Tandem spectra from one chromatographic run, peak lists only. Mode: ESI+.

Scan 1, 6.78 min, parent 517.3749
109.1021(34); 138.0148(36); 171.0707(24)
198.1327(23); 217.0663(30); 227.1317(28)
245.1349(36); 367.6957(30); 383.0034(29)
489.2366(30); 499.2899(25); 499.3655(24)
515.3246(26); 517.3713(100)

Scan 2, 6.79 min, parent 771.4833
130.0860(16); 156.0861(17); 243.1164(20)
287.1573(17); 305.2276(17); 331.2082(19)
353.1372(17); 379.1540(21); 568.6076(18)
685.3770(17); 685.3857(21); 686.3959(20)
738.4296(19); 771.4825(100)

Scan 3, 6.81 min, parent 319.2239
149.0310(9); 149.0529(11); 212.0139(11)
223.2141(15); 231.1154(9); 260.1279(8)
261.9673(19); 277.0650(7); 301.2211(9)
315.8403(7); 317.2054(12); 319.2234(100)

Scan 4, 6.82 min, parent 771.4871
156.0711(41); 163.9457(29); 249.1427(29)
298.2232(32); 341.0897(32); 371.1956(33)
443.2773(36); 457.2449(42); 469.2810(29)
488.2811(35); 710.5016(29); 765.4199(31)
768.7495(39); 771.4835(100)

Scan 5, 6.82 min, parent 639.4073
156.0960(12); 213.1261(15); 243.1225(11)
322.1822(11); 331.2334(11); 341.1981(12)
344.3469(11); 347.1810(16); 375.2059(11)
381.2054(14); 426.4231(12); 553.2973(17)
561.3797(12); 639.4022(100)

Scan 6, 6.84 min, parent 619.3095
125.0997(18); 133.0928(20); 222.1361(16)
223.9433(15); 229.0775(16); 256.9979(17)
261.9899(18); 333.1888(16); 371.2263(17)
414.0242(16); 499.3612(29); 616.4106(16)
617.1867(17); 619.3045(100)

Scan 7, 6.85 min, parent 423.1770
97.0770(12); 167.0670(13); 245.0816(12)
287.2145(9); 291.2018(9); 303.1551(9)
308.8616(10); 371.2033(9); 378.2230(9)
385.2498(10); 391.2698(10); 421.2643(10)
421.2970(13); 423.1758(100)

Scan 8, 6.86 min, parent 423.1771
109.1000(16); 134.0660(19); 159.9290(13)
186.0979(15); 208.1141(15); 224.0895(16)
249.1964(16); 263.2384(15); 308.7954(14)
332.1654(17); 359.2642(19); 408.7726(11)
420.2864(12); 423.1779(100)

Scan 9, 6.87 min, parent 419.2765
209.0972(10); 213.1633(8); 226.8210(11)
232.1304(11); 301.2490(8); 312.0989(8)
312.2220(9); 321.1224(8); 339.1556(11)
387.2609(11); 401.7528(10); 408.4025(8)
413.1059(9); 419.2760(100)

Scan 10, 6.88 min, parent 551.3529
87.9689(8); 169.1161(10); 171.0708(8)
233.0684(10); 253.1456(10); 289.1712(9)
301.2007(10); 341.3181(8); 351.2252(9)
503.2738(9); 519.8317(11); 549.3321(24)
549.3751(13); 551.3505(100)

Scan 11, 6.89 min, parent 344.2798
91.9080(30); 105.9527(29); 106.0467(34)
163.0755(100); 164.0887(34); 224.0270(37)
240.2425(31); 261.2080(33); 286.1923(37)
307.1818(32); 310.2732(24); 325.2588(36)
342.2859(24); 342.3411(27)

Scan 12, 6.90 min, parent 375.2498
133.0976(9); 205.8805(7); 269.3216(8)
271.8196(7); 297.2517(7); 333.1057(8)
334.2036(9); 353.1750(7); 357.1660(10)
357.3137(10); 358.1823(9); 373.1851(9)
373.2872(9); 375.2481(100)

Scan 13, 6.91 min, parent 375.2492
160.1128(15); 169.0204(14); 169.9117(17)
240.2391(19); 262.1836(21); 281.2488(18)
299.8137(15); 319.2314(14); 327.1820(15)
358.2125(14); 366.2697(18); 370.3492(14)
373.2774(17); 375.2498(100)

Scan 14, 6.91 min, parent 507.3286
112.0489(11); 117.0676(13); 207.1390(14)
255.8955(9); 303.1867(10); 305.1758(11)
327.1964(10); 408.7848(12); 435.2355(11)
449.7843(11); 468.2948(13); 473.3520(17)
481.8468(13); 507.3300(100)

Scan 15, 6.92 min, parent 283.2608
109.0959(71); 123.1087(35); 125.0420(61)
157.1199(86); 164.1474(78); 172.0223(100)
177.1583(80); 192.9615(80); 215.1936(69)
227.2499(82); 254.1505(75); 257.2440(90)
265.2477(47); 281.1269(61)

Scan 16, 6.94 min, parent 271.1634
100.0489(16); 159.1221(17); 192.1771(17)
210.1832(14); 213.0791(15); 225.2172(10)
228.2200(11); 237.1548(9); 254.2393(16)
255.2041(28); 269.1452(12); 269.1877(10)
269.3085(10); 271.1651(100)

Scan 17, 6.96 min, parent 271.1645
96.0855(15); 100.0430(12); 131.0118(9)
159.1347(14); 162.8038(15); 178.9857(11)
196.2072(10); 217.1837(9); 241.1409(14)
246.0552(12); 251.9818(7); 271.1638(100)

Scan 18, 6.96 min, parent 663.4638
212.1158(4); 233.1142(4); 261.1792(4)
321.2475(4); 337.1042(4); 351.1210(4)
364.1665(5); 365.1419(5); 481.3099(5)
501.4005(4); 598.3854(4); 660.4800(5)
661.4114(6); 663.4652(100)

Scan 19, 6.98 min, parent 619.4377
177.0869(6); 184.2185(7); 226.9561(6)
265.1377(5); 316.7932(6); 463.3465(7)
467.3739(8); 550.1656(7); 565.3764(6)
565.4805(7); 575.6592(8); 613.3323(6)
616.3724(6); 619.4362(100)

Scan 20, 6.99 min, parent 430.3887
111.0819(11); 112.0743(13); 239.1145(11)
258.2284(15); 280.7586(11); 292.1848(11)
305.1099(19); 311.2939(21); 312.2968(17)
347.1714(12); 365.1319(11); 428.1571(23)
428.3722(100); 430.3869(83)

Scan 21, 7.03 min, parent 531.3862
204.2355(5); 205.0783(5); 240.2477(5)
278.1624(5); 319.1747(6); 368.7755(5)
427.3519(5); 434.8607(5); 436.2273(5)
462.2915(5); 471.3177(6); 529.3435(10)
529.6403(5); 531.3843(100)

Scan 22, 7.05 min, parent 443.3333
97.0631(5); 207.1729(4); 233.0709(3)
286.2334(4); 315.1824(4); 327.2964(4)
358.2869(4); 388.7144(5); 390.4823(3)
399.1630(4); 401.1098(4); 404.1931(4)
413.8131(4); 443.3322(100)

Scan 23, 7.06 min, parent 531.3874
78.9425(5); 123.0466(5); 194.0852(5)
195.1006(4); 223.2645(4); 310.9354(4)
315.2814(4); 348.0460(4); 392.6997(5)
395.1568(5); 404.1010(4); 497.3201(4)
506.3178(4); 531.3864(100)

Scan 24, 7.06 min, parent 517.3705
128.9532(8); 234.8701(7); 239.1292(7)
285.1401(7); 395.2360(6); 402.2707(7)
434.3048(6); 464.4982(6); 466.0007(7)
466.2628(6); 514.3295(6); 514.3549(12)
515.3702(7); 517.3715(100)

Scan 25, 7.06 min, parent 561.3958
125.0951(30); 213.1147(22); 219.0761(23)
261.1088(24); 287.1973(26); 300.0956(24)
321.2060(28); 333.1702(25); 429.2385(26)
479.3585(23); 482.3017(24); 491.2097(25)
500.3388(24); 561.3979(100)

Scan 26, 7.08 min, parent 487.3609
160.1227(4); 171.9228(4); 253.1199(4)
267.0981(4); 283.2848(4); 324.6842(5)
332.1722(4); 344.2270(4); 404.0695(4)
439.4137(5); 453.2797(6); 467.3943(4)
484.9881(4); 487.3617(100)

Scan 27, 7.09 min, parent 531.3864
104.8899(5); 135.0563(6); 149.1379(7)
163.0219(6); 223.0833(6); 272.2689(6)
298.0995(5); 303.7583(5); 365.2376(10)
371.1572(5); 507.2682(6); 512.3508(7)
513.2974(7); 531.3843(100)

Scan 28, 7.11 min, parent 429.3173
118.0515(8); 158.9639(10); 199.1256(7)
216.1317(6); 243.1413(9); 249.1900(7)
263.0317(8); 311.2918(12); 311.3257(7)
329.1902(6); 385.1759(7); 393.8767(7)
413.3525(6); 429.3175(100)

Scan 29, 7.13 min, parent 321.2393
140.9364(25); 145.0887(42); 149.0481(11)
149.0919(52); 201.1503(100); 216.0205(38)
229.1530(29); 243.1630(30); 261.1435(38)
275.9135(30); 277.2209(47); 298.1925(7)
305.2173(24); 321.2422(93)

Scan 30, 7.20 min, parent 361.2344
146.9322(10); 163.0732(10); 259.1248(7)
269.2274(8); 297.9799(7); 315.1836(9)
321.1871(6); 340.8626(6); 341.3589(10)
343.2185(8); 351.7219(9); 352.0056(8)
359.2401(9); 361.2353(100)

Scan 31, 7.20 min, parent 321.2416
135.0752(35); 143.0861(36); 177.1293(41)
193.1138(38); 205.1247(36); 207.1335(35)
228.7769(37); 232.1368(39); 245.1383(36)
297.1724(40); 304.2380(37); 314.9080(36)
319.2140(36); 321.2377(100)

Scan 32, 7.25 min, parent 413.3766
107.0817(23); 115.0543(23); 130.0885(18)
131.0893(19); 143.0664(20); 187.1530(24)
201.1525(21); 215.1850(24); 221.1439(18)
235.2402(17); 367.3335(20); 395.3713(31)
396.3684(18); 413.3778(100)

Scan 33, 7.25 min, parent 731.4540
151.1160(31); 290.0826(42); 295.1521(32)
332.2310(34); 436.2496(29); 437.2354(34)
441.3402(37); 664.3785(41); 664.8967(30)
665.2663(31); 691.0406(38); 709.3948(43)
728.4623(38); 731.4485(100)

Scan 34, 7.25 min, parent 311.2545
146.1612(5); 151.1601(5); 192.1911(12)
193.0391(10); 234.8282(9); 238.0785(4)
272.8807(12); 277.2181(10); 291.1990(10)
293.1654(7); 293.7519(8); 296.2850(6)
309.2086(12); 311.2551(100)

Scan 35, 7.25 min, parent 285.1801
110.0690(46); 125.0999(45); 149.1286(54)
151.0622(17); 153.1265(51); 154.1355(63)
185.0244(62); 247.2430(50); 283.1482(51)
283.1750(35); 285.1780(100)

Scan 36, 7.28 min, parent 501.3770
107.0908(25); 201.1165(16); 213.1229(19)
227.2501(24); 229.2226(17); 233.1294(23)
250.1558(20); 263.1971(33); 357.0948(21)
365.1395(16); 421.0814(19); 446.9398(17)
499.1722(16); 501.3825(100)

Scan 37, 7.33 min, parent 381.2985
107.0697(36); 107.0843(31); 108.0815(38)
112.0846(31); 116.1218(32); 153.1213(39)
179.1744(35); 200.8847(36); 233.2110(33)
271.2418(100); 289.2558(93); 291.2561(33)
352.3446(35); 381.2991(93)

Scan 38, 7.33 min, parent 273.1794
83.9882(6); 138.0637(3); 192.1879(18)
209.9209(21); 229.2161(19); 229.9399(16)
230.2202(20); 231.1487(10); 231.2153(34)
249.2306(11); 273.1783(100)

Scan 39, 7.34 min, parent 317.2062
143.0399(24); 149.0570(23); 203.0485(35)
223.1398(34); 268.1694(32); 269.2526(24)
275.1954(38); 277.2440(23); 279.1695(24)
296.2330(33); 297.3034(30); 314.2979(41)
315.3085(93); 317.2054(100)

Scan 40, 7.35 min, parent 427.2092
175.1374(10); 267.2513(10); 291.7049(11)
295.1278(8); 313.2462(8); 325.1976(8)
344.1588(10); 353.1973(10); 357.3050(8)
359.2270(9); 365.2684(8); 385.1681(14)
425.2817(8); 427.2109(100)

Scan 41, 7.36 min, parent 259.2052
161.1318(38); 175.1216(21); 178.9855(36)
189.1293(35); 195.9868(29); 201.1303(42)
213.8642(22); 241.1097(30); 251.1323(48)
257.1879(44); 257.2567(58); 259.2085(100)

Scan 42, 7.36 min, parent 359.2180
105.0327(7); 136.1249(15); 138.1784(10)
221.0726(10); 301.2558(14); 302.2066(12)
313.9581(6); 319.2312(12); 337.0877(20)
340.3552(14); 344.2364(11); 355.7416(4)
357.2853(21); 359.2170(100)

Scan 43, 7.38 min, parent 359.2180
96.1185(6); 105.0327(7); 120.0669(7)
125.0352(7); 125.0842(6); 163.0729(7)
215.0475(7); 260.7609(7); 267.8666(8)
332.1834(7); 338.9099(6); 339.2325(6)
357.1666(8); 359.2185(100)

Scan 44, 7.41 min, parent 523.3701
91.0531(41); 111.0398(63); 147.1226(46)
188.8584(45); 189.2442(42); 273.1807(76)
295.2234(39); 297.1862(41); 317.1967(43)
367.3481(48); 475.3412(41); 521.1921(44)
521.3154(72); 523.3685(100)

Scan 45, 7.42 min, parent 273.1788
109.0959(26); 135.1167(31); 193.1579(13)
202.9467(25); 212.2050(24); 229.2105(22)
230.2202(51); 231.2217(25); 248.2360(11)
249.8347(21); 273.1769(100)

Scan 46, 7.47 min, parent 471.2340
133.1021(8); 143.1115(8); 159.0668(13)
169.9660(10); 212.8379(10); 235.1635(8)
298.7048(8); 314.1662(10); 429.3599(9)
461.7449(10); 468.2902(9); 468.3246(9)
469.2943(15); 471.2318(100)

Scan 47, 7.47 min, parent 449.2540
196.1317(17); 253.1170(13); 326.1961(16)
336.2441(12); 358.1407(13); 369.2996(100)
370.2965(21); 409.2595(12); 416.3199(12)
427.3199(11); 430.3121(11); 439.2305(12)
447.2002(11); 447.2970(12)

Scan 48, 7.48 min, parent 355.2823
196.9269(9); 216.9401(13); 270.7638(13)
288.9206(16); 297.2790(13); 313.3025(22)
319.2881(15); 331.2873(12); 332.3176(21)
335.2922(14); 342.9672(10); 353.1760(16)
353.2563(10); 355.2805(100)

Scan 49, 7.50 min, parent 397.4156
81.9091(49); 91.0512(31); 123.0159(34)
147.1129(41); 240.1278(34); 285.1775(36)
298.1890(34); 352.3515(63); 361.2926(28)
376.2747(30); 380.3473(33); 391.2699(37)
395.3652(39); 397.4101(100)

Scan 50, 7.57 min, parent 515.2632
117.0697(7); 142.9358(12); 220.1797(7)
238.0598(6); 327.3007(6); 368.3446(5)
391.2758(7); 442.9677(6); 444.6700(7)
455.3138(6); 497.3437(7); 511.8064(6)
513.3575(16); 515.2626(100)

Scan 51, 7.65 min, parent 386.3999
144.9844(12); 162.9689(12); 263.2321(10)
281.8500(12); 295.2648(14); 311.1539(14)
312.2714(10); 321.2426(12); 336.9638(9)
343.0265(15); 346.2448(9); 351.3741(10)
358.2390(9); 386.3987(100)

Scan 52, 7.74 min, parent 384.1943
119.0509(25); 148.1218(36); 227.0884(24)
231.0678(24); 245.1136(26); 272.0757(27)
319.1728(28); 319.3174(21); 350.3611(21)
361.2105(25); 367.0784(26); 368.3723(21)
382.1089(24); 384.1963(100)

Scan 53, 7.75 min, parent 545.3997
133.0612(24); 142.0780(19); 145.0949(20)
191.1883(20); 208.1146(18); 211.1143(18)
227.0914(17); 229.1114(24); 246.1211(19)
249.0838(19); 251.1330(17); 311.1545(17)
325.1733(19); 545.4014(100)

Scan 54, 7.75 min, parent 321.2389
110.1506(16); 133.1025(27); 136.9718(18)
184.8839(26); 211.0565(18); 263.2414(22)
279.2369(16); 281.8840(23); 318.2087(24)
319.0543(20); 319.1503(17); 319.1823(20)
319.2247(36); 321.2405(100)

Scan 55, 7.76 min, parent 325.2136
93.0719(100); 151.1137(98); 264.2344(78)
267.2616(49); 271.2034(98); 277.2149(87)
279.2334(87); 285.2756(49); 291.2501(80)

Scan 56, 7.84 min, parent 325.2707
105.0042(15); 121.9850(12); 126.9005(12)
137.1346(13); 138.1246(11); 175.1032(12)
237.2222(10); 245.2252(14); 261.2594(11)
262.2480(11); 308.2640(14); 309.2573(12)
323.2513(12); 325.2694(100)

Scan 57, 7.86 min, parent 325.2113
155.0856(10); 155.1079(9); 179.1825(10)
197.1811(9); 203.1819(9); 221.7506(12)
223.0091(9); 269.1319(10); 278.8869(11)
280.0981(11); 301.8951(9); 306.8536(12)
307.2547(9); 325.2130(100)

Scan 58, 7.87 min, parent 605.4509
113.0306(30); 149.1259(25); 173.1307(25)
235.0963(25); 239.1295(27); 263.1265(28)
277.2308(26); 281.1350(29); 299.9340(26)
325.2054(100); 326.2173(37); 335.2410(26)
603.3730(26); 603.4195(37)

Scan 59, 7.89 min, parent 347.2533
81.9632(5); 85.9016(3); 133.0861(5)
261.2723(7); 277.1814(6); 278.7510(4)
292.7836(5); 316.2690(5); 332.1474(5)
342.9380(4); 345.1789(7); 345.2360(5)
345.2726(6); 347.2541(100)

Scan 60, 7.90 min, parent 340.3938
99.0382(12); 109.0647(12); 111.1175(13)
138.0779(10); 163.0768(12); 197.1366(8)
205.8349(9); 218.1938(8); 257.0781(10)
279.7455(8); 296.2952(11); 338.2803(15)
338.3242(8); 340.3937(100)

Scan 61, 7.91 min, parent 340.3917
105.0332(9); 163.0834(11); 205.1960(9)
279.2264(9); 283.2756(8); 287.1680(8)
287.2794(13); 321.3191(14); 324.3625(10)
337.2930(9); 338.1048(21); 338.2587(10)
338.2844(14); 340.3951(100)

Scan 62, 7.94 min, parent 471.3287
127.1116(23); 156.1338(22); 215.0948(26)
271.6987(20); 289.0634(24); 309.2964(23)
321.2532(30); 359.2196(29); 429.3765(21)
451.3525(47); 457.4621(28); 469.2480(28)
469.3464(23); 471.3244(100)

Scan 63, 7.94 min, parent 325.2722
95.0854(35); 107.0827(45); 109.1010(35)
141.1260(74); 142.1396(40); 147.1206(40)
181.1627(37); 183.1393(88); 221.2477(45)
251.2323(100); 261.2269(41); 279.2312(88)
308.1529(36); 323.2587(36)

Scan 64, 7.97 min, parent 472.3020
227.2051(22); 332.8553(26); 347.2419(20)
401.2866(22); 431.3662(21); 449.7593(22)
453.3693(25); 455.3355(21); 465.3966(20)
469.3105(20); 469.8211(23); 470.3214(23)
470.3374(21); 472.3010(100)

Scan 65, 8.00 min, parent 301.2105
103.0756(20); 123.1176(16); 152.1527(19)
182.1630(21); 222.2373(23); 229.2044(18)
240.2021(20); 240.2358(21); 257.2551(18)
258.2501(49); 259.2518(20); 260.2439(19)
276.2621(27); 301.2106(100)

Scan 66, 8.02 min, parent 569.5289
113.0794(12); 137.1370(13); 238.1490(11)
262.0741(12); 285.2753(14); 293.1706(10)
322.2471(10); 438.7305(12); 501.3424(10)
501.3781(11); 551.5168(19); 552.5098(14)
567.3785(17); 569.5287(100)

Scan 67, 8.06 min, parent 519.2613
281.0349(21); 289.1371(19); 313.1896(20)
337.2337(20); 347.2561(19); 373.1655(21)
391.2856(18); 438.1964(22); 478.3226(19)
479.3461(22); 495.3302(19); 505.2263(19)
516.4295(48); 519.2585(100)

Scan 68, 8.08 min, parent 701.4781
145.1019(40); 196.1571(40); 331.1616(50)
375.3532(36); 390.1689(41); 409.2560(39)
430.9198(57); 451.3773(38); 505.2764(43)
586.3527(49); 632.1760(65); 680.8807(48)
698.5403(38); 701.4872(100)

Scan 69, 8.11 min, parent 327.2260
125.0975(17); 145.8796(19); 153.0918(17)
154.1279(21); 244.7485(13); 259.7110(12)
265.2512(24); 267.2578(18); 281.2453(14)
285.2650(18); 299.2555(20); 325.1924(16)
325.2726(16); 327.2270(100)

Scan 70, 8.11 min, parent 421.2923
107.1030(7); 185.1297(6); 190.1956(7)
226.9468(6); 294.8441(7); 337.1790(7)
338.1483(7); 376.3251(7); 385.3947(10)
391.2937(9); 403.3220(7); 416.0276(7)
419.2123(6); 421.2943(100)

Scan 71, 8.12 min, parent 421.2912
109.1227(9); 154.0833(8); 170.1580(9)
257.0554(8); 312.1865(8); 318.2858(8)
351.2919(10); 407.3489(9); 419.2405(8)
419.2830(8); 419.3175(10); 419.3275(9)
419.3691(8); 421.2896(100)

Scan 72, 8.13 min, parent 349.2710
85.9384(2); 106.9547(11); 135.1073(12)
149.0942(15); 159.0240(12); 179.1478(11)
279.2194(4); 306.2484(10); 306.2785(7)
346.9519(8); 347.1930(7); 347.2566(56)
347.7680(8); 349.2697(100)

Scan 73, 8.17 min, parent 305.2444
173.1021(100); 175.0717(49); 289.2965(69)
290.2249(71)

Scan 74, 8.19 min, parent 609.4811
116.8825(20); 151.0744(15); 205.0789(16)
234.0510(15); 259.1694(17); 325.2086(19)
327.2253(100); 328.2348(35); 451.3264(19)
523.3669(15); 554.3609(15); 607.3477(20)
607.4220(37); 607.7697(15)

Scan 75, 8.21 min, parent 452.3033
133.0862(49); 177.1636(44); 201.0882(47)
368.2188(47); 388.1977(47); 416.3690(50)
417.4744(40); 438.4179(68); 440.2744(45)
441.2522(52); 445.1447(51); 449.3413(47)
450.3428(40); 452.2993(100)

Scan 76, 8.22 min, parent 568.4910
133.0998(35); 149.0919(35); 154.1946(33)
254.3154(39); 263.2422(37); 284.2541(40)
312.2561(62); 313.2535(37); 362.9251(35)
454.7406(42); 473.2738(36); 550.5291(35)
554.4724(49); 568.4902(100)

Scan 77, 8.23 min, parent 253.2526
91.0513(30); 95.0891(29); 101.0608(22)
110.1064(27); 111.1133(31); 121.1051(29)
123.1129(25); 191.1810(100); 192.1770(25)
198.8898(33); 206.7753(23); 209.1931(23)
235.2521(39); 253.2508(66)

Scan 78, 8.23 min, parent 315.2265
149.0555(38); 151.0816(35); 185.7857(47)
220.8654(40); 236.2514(30); 259.1724(41)
261.7453(25); 271.2635(34); 272.2696(65)
273.2685(27); 277.2343(50); 290.2823(35)
313.1722(37); 315.2273(100)

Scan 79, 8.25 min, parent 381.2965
133.1044(24); 199.0244(21); 284.7206(26)
311.1219(16); 315.2273(39); 317.7144(15)
339.1884(26); 367.9434(19); 378.9938(12)
381.2927(100)

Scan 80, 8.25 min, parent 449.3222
169.0228(7); 266.2629(9); 292.9706(10)
315.2253(7); 326.9081(7); 327.1925(6)
337.1826(9); 363.2132(7); 381.2965(11)
383.1823(6); 409.2472(6); 447.2953(7)
447.3852(6); 449.3224(100)

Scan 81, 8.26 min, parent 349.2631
143.8385(8); 163.1161(16); 165.8012(12)
171.0029(17); 231.7634(15); 237.0780(9)
265.1275(16); 307.2617(11); 332.1615(14)
346.3517(8); 347.2561(11); 347.2821(15)
349.2681(100)

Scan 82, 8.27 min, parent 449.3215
158.9738(7); 184.8860(4); 203.0117(8)
224.1251(6); 252.9523(5); 308.0088(5)
333.2979(5); 362.1936(6); 367.3253(7)
381.3028(8); 431.3448(5); 447.2048(5)
447.3418(10); 449.3228(100)

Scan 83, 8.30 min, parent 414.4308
91.0536(38); 109.1000(44); 115.0712(32)
177.1264(43); 201.1614(39); 259.2141(44)
301.2863(39); 332.0384(44); 349.2663(58)
365.2000(38); 373.2965(32); 396.3736(47)
412.3123(35); 414.4266(100)

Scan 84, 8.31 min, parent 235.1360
135.0542(97); 204.8764(36); 233.0805(100)

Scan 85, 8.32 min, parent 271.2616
103.0735(34); 111.0797(44); 139.1088(43)
153.1322(45); 159.1295(34); 167.1392(35)
177.1687(29); 207.1733(32); 215.2052(35)
233.2233(73); 237.1455(27); 257.3141(27)
261.7839(41); 271.2609(100)

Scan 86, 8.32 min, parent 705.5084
251.1291(33); 293.1411(31); 312.9644(38)
318.1759(30); 349.1653(27); 365.1349(26)
377.2291(26); 506.2113(31); 612.7154(40)
641.3813(29); 683.7705(32); 688.4104(34)
703.4916(32); 705.5088(100)

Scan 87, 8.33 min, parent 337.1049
106.0838(10); 175.1452(9); 177.1131(10)
202.9948(7); 259.9388(9); 261.0052(8)
275.1636(9); 304.3069(12); 306.6864(9)
335.1464(11); 335.2247(7); 335.2630(8)
335.3031(7); 337.1043(100)

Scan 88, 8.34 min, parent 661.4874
135.0541(17); 208.1024(20); 269.1319(17)
337.1111(29); 354.2363(14); 365.1274(15)
411.3598(17); 608.4217(17); 639.3815(33)
658.9146(18); 659.0627(18); 659.3796(30)
659.4473(18); 661.4829(100)

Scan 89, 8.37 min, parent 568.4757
175.0400(20); 177.1133(21); 223.1223(23)
226.9459(36); 284.1367(20); 284.1770(23)
303.3426(20); 313.3041(28); 415.4474(26)
541.0437(25); 551.4534(100); 552.4475(29)
552.5205(19); 568.4808(51)

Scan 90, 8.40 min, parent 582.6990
125.8489(31); 209.1116(25); 263.1125(29)
265.1601(30); 299.2074(24); 517.3599(26)
548.8353(24); 550.4172(30); 574.0743(35)
575.3508(28); 576.0455(42); 580.6943(32)
581.0416(56); 582.6983(100)

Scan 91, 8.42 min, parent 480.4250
177.1185(77); 239.1576(76); 247.1020(61)
269.2791(76); 274.1544(66); 332.1509(58)
359.8114(79); 396.1118(65); 423.3139(84)
439.3225(61); 451.3770(77); 463.3922(100)
464.3938(63); 477.3529(71)

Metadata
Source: Homo sapiens
Mass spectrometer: maXis
Study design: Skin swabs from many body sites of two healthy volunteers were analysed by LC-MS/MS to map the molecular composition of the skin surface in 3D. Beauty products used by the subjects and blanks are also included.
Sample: material: skin swab; method: electrospray ionization (positive), C18 reverse phase, maXis Impact; extract: ethanol-water (1:1); clinical group: healthy
Study: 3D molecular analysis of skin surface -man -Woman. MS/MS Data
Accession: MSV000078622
